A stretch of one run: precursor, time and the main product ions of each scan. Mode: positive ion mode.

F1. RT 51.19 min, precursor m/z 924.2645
(281.210 0.05);(341.089 0.10);(355.144 0.17);(371.100 0.23);(429.098 0.43);(445.189 0.06);(503.249 0.05);(683.689 0.04);(873.303 0.03);(888.549 0.15);(889.314 1.00).

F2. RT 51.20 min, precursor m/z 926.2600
(280.996 0.05);(340.986 0.04);(356.113 0.13);(357.126 0.04);(371.197 0.05);(429.157 0.20);(430.104 0.05);(431.175 0.09);(445.123 0.05);(446.991 0.10);(521.464 0.08);(652.360 0.03);(653.211 0.07);(668.301 0.04);(669.294 0.04);(818.766 0.04);(890.595 0.31);(891.282 1.00).

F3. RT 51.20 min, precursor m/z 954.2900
(251.041 0.18);(267.147 0.16);(281.069 0.24);(341.107 0.38);(341.991 0.20);(355.102 0.83);(356.122 0.29);(357.174 0.51);(371.191 0.29);(372.142 0.40);(429.227 1.00);(430.254 0.40);(431.182 0.58);(445.167 0.29);(446.121 0.17);(521.030 0.16);(653.249 0.18);(891.272 0.65).

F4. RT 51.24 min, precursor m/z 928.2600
(281.091 0.07);(283.174 0.09);(345.040 0.07);(355.180 0.08);(356.181 0.19);(357.126 0.10);(358.189 0.07);(373.256 0.10);(429.226 0.21);(430.266 0.17);(431.186 0.19);(432.254 0.15);(521.263 0.06);(599.920 0.07);(604.906 0.06);(892.184 0.24);(893.214 1.00);(897.994 0.08).

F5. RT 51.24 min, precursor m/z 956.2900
(282.870 0.23);(341.060 0.51);(355.170 0.26);(356.109 0.21);(357.164 0.77);(372.114 0.24);(429.106 0.48);(430.185 0.69);(431.201 0.73);(432.132 0.46);(433.134 0.49);(446.408 0.24);(447.246 0.28);(504.328 0.37);(507.177 0.38);(581.338 0.22);(842.909 0.21);(893.304 1.00).

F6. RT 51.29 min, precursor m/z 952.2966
(207.074 0.03);(223.003 0.03);(249.029 0.04);(251.009 0.03);(266.943 0.10);(281.090 0.18);(341.095 0.35);(355.038 0.75);(371.168 0.38);(429.216 1.00);(445.067 0.31);(503.196 0.05);(519.353 0.08);(651.136 0.04);(888.630 0.11);(889.321 0.40).

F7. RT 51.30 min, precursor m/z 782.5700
(184.029 1.00);(598.555 0.05);(721.556 0.04);(722.537 0.32);(723.542 0.14).

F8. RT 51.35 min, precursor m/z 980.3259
(299.266 0.17);(341.229 0.42);(343.027 0.22);(429.210 0.46);(479.445 0.24);(503.250 1.00);(681.644 0.21);(773.892 0.22);(774.785 0.41);(856.810 0.20);(879.781 0.37);(908.821 0.39);(909.646 0.24);(921.362 0.30);(936.809 0.19);(954.665 0.26);(958.119 0.33);(962.727 0.52).

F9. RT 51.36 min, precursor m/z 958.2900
(269.022 0.29);(283.086 0.29);(343.070 0.57);(345.138 0.33);(348.208 0.28);(357.113 0.50);(358.226 0.64);(359.103 0.96);(374.459 0.42);(375.146 0.45);(430.161 0.35);(431.213 0.74);(432.127 0.77);(433.248 1.00);(434.158 0.52);(507.125 0.33);(812.695 0.25);(895.120 0.66).

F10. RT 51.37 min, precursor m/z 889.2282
(341.022 0.19);(353.025 0.15);(355.291 0.14);(429.304 0.17);(462.472 0.10);(550.473 0.10);(703.590 0.29);(704.557 0.12);(801.809 0.16);(804.684 0.24);(806.567 0.74);(807.702 1.00);(828.756 0.58);(829.607 0.49);(830.553 0.18);(843.820 0.13);(870.953 0.40);(871.748 0.60).

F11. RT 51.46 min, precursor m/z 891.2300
(624.412 0.03);(705.530 0.06);(706.740 0.08);(755.689 0.04);(771.761 0.05);(779.614 0.08);(780.585 0.06);(803.539 0.05);(806.702 0.12);(808.761 0.04);(809.837 0.06);(817.880 0.04);(831.603 0.04);(832.695 0.07);(833.716 0.04);(835.539 1.00);(872.861 0.08);(873.707 0.14).

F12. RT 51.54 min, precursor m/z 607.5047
(135.125 0.03);(261.316 0.05);(265.220 0.04);(267.284 0.08);(277.209 0.03);(279.291 1.00);(309.278 0.06);(495.374 0.03);(551.386 0.35);(589.624 0.19);(590.617 0.04).

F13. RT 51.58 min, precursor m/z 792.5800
(184.034 0.55);(184.990 0.11);(551.403 0.05);(612.658 0.04);(651.530 1.00);(652.236 0.05).

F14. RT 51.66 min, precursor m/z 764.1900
(120.966 0.21);(164.007 0.39);(184.072 1.00);(223.063 0.14);(225.057 0.16);(283.046 0.09);(285.007 0.11);(286.007 0.11);(287.005 0.11);(299.060 0.10);(301.058 0.14);(355.068 0.19);(356.069 0.13);(357.066 0.42);(358.066 0.15);(359.063 0.19);(601.516 0.26);(623.499 0.56).

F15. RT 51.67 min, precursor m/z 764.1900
(184.059 0.06);(355.065 0.07);(356.099 0.07);(357.088 0.20);(358.094 0.07);(359.126 0.07);(371.084 0.10);(372.097 0.09);(373.120 0.26);(374.104 0.11);(375.123 0.09);(401.369 0.05);(431.114 0.04);(622.583 0.06);(623.563 1.00);(720.630 0.05);(721.554 0.22);(746.677 0.05).

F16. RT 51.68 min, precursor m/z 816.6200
(183.985 1.00);(184.818 0.04);(550.326 0.13);(579.170 0.07);(629.608 0.04);(630.678 0.05);(631.640 0.85);(651.099 0.03);(675.594 0.34);(756.681 0.07);(757.591 0.04);(758.696 0.25);(773.626 0.03);(797.762 0.03);(798.714 0.13).

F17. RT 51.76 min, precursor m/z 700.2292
(207.044 0.03);(223.128 0.10);(281.101 0.09);(297.011 0.05);(340.983 0.05);(355.059 0.50);(364.350 0.03);(371.093 0.92);(429.094 0.25);(445.150 1.00);(503.276 0.04);(519.255 0.13);(559.682 0.05);(593.247 0.03);(681.894 0.06);(682.746 0.11).

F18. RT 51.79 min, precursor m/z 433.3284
(127.085 0.56);(141.073 0.70);(148.960 0.19);(275.073 1.00);(289.082 0.80);(293.147 0.30);(307.181 0.25);(318.920 0.05);(320.902 0.38);(322.896 0.27);(342.999 0.04);(345.049 0.06);(415.396 0.12);(416.440 0.04).

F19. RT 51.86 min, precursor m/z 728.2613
(184.031 0.03);(355.042 0.05);(371.152 0.06);(445.153 0.05);(487.257 0.31);(488.298 0.08);(545.500 0.12);(547.595 0.15);(548.619 0.04);(565.655 0.05);(607.614 0.06);(608.609 0.05);(629.556 0.97);(630.553 0.64);(668.615 0.19);(669.515 1.00);(710.640 0.03).

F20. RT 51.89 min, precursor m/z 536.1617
(147.065 0.03);(149.044 0.55);(167.055 0.14);(221.083 0.11);(223.062 0.10);(225.042 0.04);(239.094 0.06);(281.050 0.74);(299.060 1.00);(326.964 0.06);(341.016 0.09);(344.975 0.23);(359.027 0.16);(415.035 0.44).

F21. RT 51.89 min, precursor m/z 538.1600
(149.044 0.95);(150.043 0.12);(151.041 0.26);(167.055 0.21);(221.083 0.13);(223.065 0.13);(281.050 0.64);(282.051 0.29);(283.047 0.74);(299.061 0.96);(300.061 0.43);(301.058 1.00);(343.014 0.14);(344.975 0.14);(346.973 0.31);(361.025 0.23);(416.036 0.15);(417.033 0.86).

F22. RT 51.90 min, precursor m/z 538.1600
(281.046 0.09);(282.043 0.06);(283.039 0.13);(505.148 0.39);(521.107 1.00);(521.773 0.04).

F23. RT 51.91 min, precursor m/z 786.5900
(184.014 1.00);(185.027 0.20);(186.018 0.07);(743.543 0.12).

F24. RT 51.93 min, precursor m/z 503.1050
(147.065 0.07);(149.044 1.00);(167.054 0.25);(221.083 0.21);(239.094 0.07);(264.268 0.04);(281.050 0.56);(299.060 0.81);(326.964 0.13);(341.016 0.11);(344.975 0.49);(359.027 0.21);(415.034 0.39).

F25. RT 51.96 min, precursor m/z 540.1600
(149.044 0.65);(151.041 0.51);(281.050 0.23);(282.050 0.21);(283.047 0.80);(284.047 0.25);(285.044 0.29);(299.060 0.23);(300.060 0.25);(301.057 1.00);(302.058 0.34);(303.055 0.45);(346.972 0.19);(348.969 0.21);(361.024 0.16);(417.032 0.24);(418.033 0.20);(419.031 0.65).

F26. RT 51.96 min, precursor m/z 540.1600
(281.054 0.03);(283.054 0.14);(284.026 0.04);(285.031 0.05);(507.140 0.41);(523.095 1.00);(523.748 0.04).

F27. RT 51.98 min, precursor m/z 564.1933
(219.211 0.09);(251.240 0.15);(252.316 0.07);(281.134 0.07);(307.334 0.07);(342.154 0.07);(346.199 0.75);(423.279 0.17);(445.132 0.39);(476.156 0.11);(487.146 0.07);(503.394 0.12);(504.501 0.14);(518.819 0.10);(519.469 0.25);(545.563 0.26);(546.544 1.00);(547.425 0.50).

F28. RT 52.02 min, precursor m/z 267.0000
(98.051 0.65);(108.004 0.60);(115.124 0.51);(115.129 0.56);(153.877 0.67);(211.146 1.00).

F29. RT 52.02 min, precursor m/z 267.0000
(99.113 0.11);(113.076 0.06);(123.120 0.10);(139.178 0.05);(153.184 0.05);(169.043 0.08);(193.072 0.05);(195.048 0.13);(197.116 0.16);(209.119 0.08);(211.062 0.56);(225.223 0.14);(230.266 0.05);(231.184 0.22);(239.085 0.17);(248.253 0.07);(249.211 1.00);(250.049 0.14).

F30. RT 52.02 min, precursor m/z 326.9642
(98.984 0.05);(174.991 0.01);(296.916 0.01);(311.939 0.02);(326.963 1.00).

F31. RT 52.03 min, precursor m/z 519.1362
(147.065 0.04);(149.044 0.75);(167.055 0.19);(221.083 0.13);(223.062 0.05);(225.041 0.08);(239.094 0.06);(281.050 0.72);(283.028 0.04);(299.060 1.00);(326.963 0.10);(341.015 0.08);(344.975 0.38);(359.027 0.10);(415.035 0.05).

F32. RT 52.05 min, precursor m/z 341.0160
(251.227 0.04);(253.265 0.03);(266.285 0.04);(267.260 0.04);(281.246 0.35);(283.213 0.04);(295.345 0.05);(299.225 0.13);(322.304 0.04);(323.226 0.60);(324.917 1.00);(326.211 0.40).

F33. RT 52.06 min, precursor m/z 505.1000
(149.044 1.00);(150.042 0.11);(151.041 0.24);(167.055 0.22);(221.082 0.15);(281.050 0.28);(282.052 0.12);(283.048 0.38);(299.060 0.48);(300.062 0.16);(301.057 0.53);(343.012 0.11);(344.977 0.13);(346.972 0.25);(361.026 0.21);(415.035 0.11);(416.032 0.16);(417.033 0.63).

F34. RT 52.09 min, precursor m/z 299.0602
(91.938 1.00);(92.004 0.72).

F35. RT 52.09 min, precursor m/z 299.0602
(95.127 0.08);(155.123 0.08);(185.227 0.08);(199.216 0.38);(210.990 0.08);(213.152 0.08);(225.163 0.27);(235.295 0.07);(239.280 0.37);(243.218 0.07);(253.302 0.36);(257.251 0.10);(263.302 0.21);(271.229 0.08);(280.291 0.16);(281.272 1.00);(282.239 0.29);(283.158 0.20).

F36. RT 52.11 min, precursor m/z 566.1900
(152.123 0.05);(181.107 0.07);(251.055 0.10);(276.282 0.04);(311.147 1.00);(311.897 0.05);(351.927 0.09);(372.093 0.05);(407.450 0.05);(447.394 0.05);(459.213 0.05);(478.273 0.06);(503.264 0.09);(510.329 0.09);(521.252 0.59);(547.670 0.19);(548.511 0.41);(549.390 0.11).

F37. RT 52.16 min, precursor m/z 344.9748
(109.056 0.12);(139.040 0.15);(195.181 0.15);(267.311 0.13);(282.291 0.12);(284.316 0.68);(285.218 0.39);(286.126 0.22);(287.163 0.33);(288.205 0.16);(299.375 0.81);(301.316 0.18);(303.082 0.62);(309.161 0.18);(313.794 0.12);(327.302 1.00);(328.278 0.25);(329.090 0.28).

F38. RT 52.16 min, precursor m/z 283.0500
(110.003 0.06);(121.058 0.11);(128.145 0.09);(169.130 0.10);(182.091 0.05);(183.046 0.05);(195.168 0.07);(217.195 0.07);(223.072 0.12);(225.192 0.08);(233.187 0.04);(237.128 0.16);(247.221 0.11);(255.186 0.05);(265.162 1.00);(266.084 0.06);(267.009 0.23);(269.167 0.06).

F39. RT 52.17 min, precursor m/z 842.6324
(184.063 0.04);(305.991 0.07);(655.606 0.08);(656.615 0.17);(657.631 1.00);(701.575 0.25);(782.558 0.05);(783.513 0.18);(784.633 0.63);(824.470 0.15);(825.627 0.03).

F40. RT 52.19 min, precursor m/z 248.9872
(151.093 0.06);(161.132 0.15);(173.151 0.18);(175.182 0.06);(176.115 0.27);(185.224 0.09);(187.191 0.03);(189.191 0.09);(203.101 0.10);(205.185 0.37);(206.103 0.06);(207.180 0.21);(208.788 0.03);(213.165 0.12);(231.129 1.00);(232.287 0.09).

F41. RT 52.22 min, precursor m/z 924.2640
(281.131 0.17);(299.984 0.25);(341.205 0.11);(355.160 0.23);(371.099 0.14);(429.117 0.65);(577.240 0.11);(670.630 0.11);(709.868 0.13);(734.810 0.11);(742.664 0.10);(842.804 0.11);(860.591 0.13);(864.519 0.36);(888.277 0.26);(889.304 1.00);(906.832 0.36);(908.119 0.16).

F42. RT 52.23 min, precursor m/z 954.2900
(281.055 0.19);(283.143 0.16);(341.064 0.17);(355.155 0.68);(356.140 0.29);(357.128 0.36);(372.122 0.24);(429.152 1.00);(430.109 0.82);(431.058 0.95);(520.230 0.27);(630.755 0.20);(653.116 0.20);(674.534 0.18);(694.295 0.16);(827.834 0.17);(891.320 0.81);(935.795 0.15).

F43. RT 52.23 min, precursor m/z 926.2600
(270.121 0.17);(341.099 0.21);(429.220 0.16);(430.225 0.20);(528.655 0.15);(653.308 0.14);(762.082 0.14);(780.569 0.22);(786.744 0.16);(838.699 0.13);(881.545 0.14);(888.971 0.16);(890.635 0.49);(891.331 1.00);(896.250 0.23);(907.956 0.13);(908.759 0.28);(909.928 0.13).

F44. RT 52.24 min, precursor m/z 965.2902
(282.147 0.13);(399.011 0.16);(577.682 0.18);(589.659 0.35);(616.547 0.22);(638.668 0.15);(683.210 0.26);(691.799 0.30);(695.619 0.17);(722.702 0.13);(756.032 0.14);(807.785 0.31);(830.755 0.37);(883.755 0.16);(901.953 0.13);(905.473 0.25);(947.815 1.00);(948.858 0.28).

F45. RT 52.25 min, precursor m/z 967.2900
(371.286 0.24);(481.366 0.21);(559.384 0.17);(566.492 0.20);(605.782 0.17);(641.641 0.23);(685.736 0.16);(727.160 0.23);(757.751 0.22);(809.752 0.21);(818.605 0.18);(831.768 0.24);(880.693 0.22);(887.538 0.16);(932.196 0.17);(936.166 0.32);(948.911 1.00);(950.001 0.33).

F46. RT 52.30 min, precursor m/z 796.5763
(183.999 0.87);(412.236 0.06);(505.222 0.03);(655.571 0.24);(673.565 0.10);(737.524 0.06);(753.530 1.00).

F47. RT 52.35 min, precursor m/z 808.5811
(183.981 1.00);(624.531 0.04);(748.563 0.27);(749.547 0.11).

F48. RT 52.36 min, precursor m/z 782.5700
(184.028 1.00);(598.548 0.03);(722.561 0.19);(723.642 0.09);(724.595 0.33).

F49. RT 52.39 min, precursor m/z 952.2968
(267.260 0.15);(281.070 0.20);(340.984 0.39);(355.086 0.79);(371.202 0.45);(429.105 1.00);(445.227 0.32);(503.209 0.15);(504.312 0.09);(519.183 0.27);(577.212 0.16);(628.772 0.07);(685.672 0.10);(806.611 0.19);(888.279 0.09);(889.223 0.47);(896.673 0.11);(934.179 0.09).

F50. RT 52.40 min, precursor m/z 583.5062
(135.057 0.04);(199.032 0.05);(201.132 0.05);(203.094 0.09);(261.242 0.05);(267.193 0.05);(269.159 0.13);(271.190 0.04);(277.214 0.04);(279.205 1.00);(285.137 0.12);(287.255 0.06);(491.452 0.20);(509.430 0.10);(525.513 0.04);(538.473 0.04);(547.547 0.05);(565.538 0.33).

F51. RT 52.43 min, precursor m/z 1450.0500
(483.157 0.16);(662.466 0.10);(692.938 0.43);(716.625 0.10);(718.839 0.42);(725.610 0.13);(726.716 0.13);(731.881 0.15);(733.497 1.00);(747.785 0.13);(776.582 0.28);(814.750 0.12);(819.978 0.18);(946.893 0.13);(1047.583 0.26);(1192.886 0.16);(1390.179 0.25);(1432.083 0.16).

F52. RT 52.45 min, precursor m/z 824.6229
(183.959 0.61);(185.107 0.07);(538.462 0.05);(625.593 0.04);(639.670 0.11);(640.668 0.04);(683.686 0.10);(701.594 0.06);(742.676 0.12);(743.854 0.07);(761.742 0.05);(764.604 0.13);(765.642 0.32);(766.707 1.00);(779.709 0.04);(805.587 0.04);(806.666 0.39);(807.639 0.07).

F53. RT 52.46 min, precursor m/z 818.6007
(184.022 1.00);(633.618 0.07);(635.550 0.05);(677.596 0.33);(759.549 0.24).

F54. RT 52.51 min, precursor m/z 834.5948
(184.016 1.00);(649.572 0.12);(650.580 0.06);(651.527 0.03);(773.631 0.04);(774.550 0.35);(775.587 0.14);(816.663 0.03).

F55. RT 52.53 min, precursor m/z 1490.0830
(706.586 0.46);(720.668 0.10);(722.273 0.03);(732.600 1.00);(746.696 0.13);(758.605 0.89);(759.529 0.13);(766.581 0.04);(772.698 0.15);(784.623 0.46);(785.781 0.03);(798.743 0.08);(915.793 0.04);(941.707 0.16);(942.692 0.03);(967.870 0.05);(1431.222 0.08);(1447.173 0.04).

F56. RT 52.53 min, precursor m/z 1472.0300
(143.086 0.05);(182.854 0.05);(184.072 1.00);(396.752 0.06);(409.028 0.05);(563.823 0.06);(616.828 0.06);(625.850 0.06);(697.202 0.06);(871.701 0.06);(1035.519 0.06);(1158.368 0.06);(1184.408 0.06);(1185.219 0.12);(1199.816 0.05);(1228.445 0.06);(1284.485 0.06);(1298.639 0.12).

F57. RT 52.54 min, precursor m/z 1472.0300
(533.699 0.04);(706.661 0.69);(720.797 0.06);(748.603 0.14);(766.750 1.00);(767.752 0.05);(782.534 0.04);(841.715 0.03);(851.754 0.05);(871.569 0.04);(873.850 0.11);(889.592 0.09);(905.426 0.04);(949.628 0.05);(1113.086 0.03);(1412.076 0.06);(1413.353 0.12).

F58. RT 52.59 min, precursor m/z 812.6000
(184.015 1.00);(184.996 0.19);(185.987 0.04);(753.627 0.10).

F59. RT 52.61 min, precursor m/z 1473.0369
(690.941 0.13);(691.677 0.09);(706.710 0.24);(707.622 0.22);(714.889 0.09);(716.662 0.98);(721.670 0.09);(728.655 0.11);(730.678 0.12);(732.585 0.19);(742.650 0.24);(758.581 1.00);(766.573 0.16);(767.785 0.24);(768.734 0.47);(784.746 0.10);(899.831 0.09);(1415.178 0.17).

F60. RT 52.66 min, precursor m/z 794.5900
(184.013 1.00);(184.988 0.11);(611.580 0.06);(653.563 0.05);(735.536 0.20);(794.587 0.07).

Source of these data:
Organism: Mus musculus
Acquired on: LTQ Orbitrap Velos
Preparation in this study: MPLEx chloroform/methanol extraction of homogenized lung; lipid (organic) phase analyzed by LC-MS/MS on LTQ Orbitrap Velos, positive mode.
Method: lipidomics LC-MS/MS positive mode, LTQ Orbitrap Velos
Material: lung
Time: 1 days
Project: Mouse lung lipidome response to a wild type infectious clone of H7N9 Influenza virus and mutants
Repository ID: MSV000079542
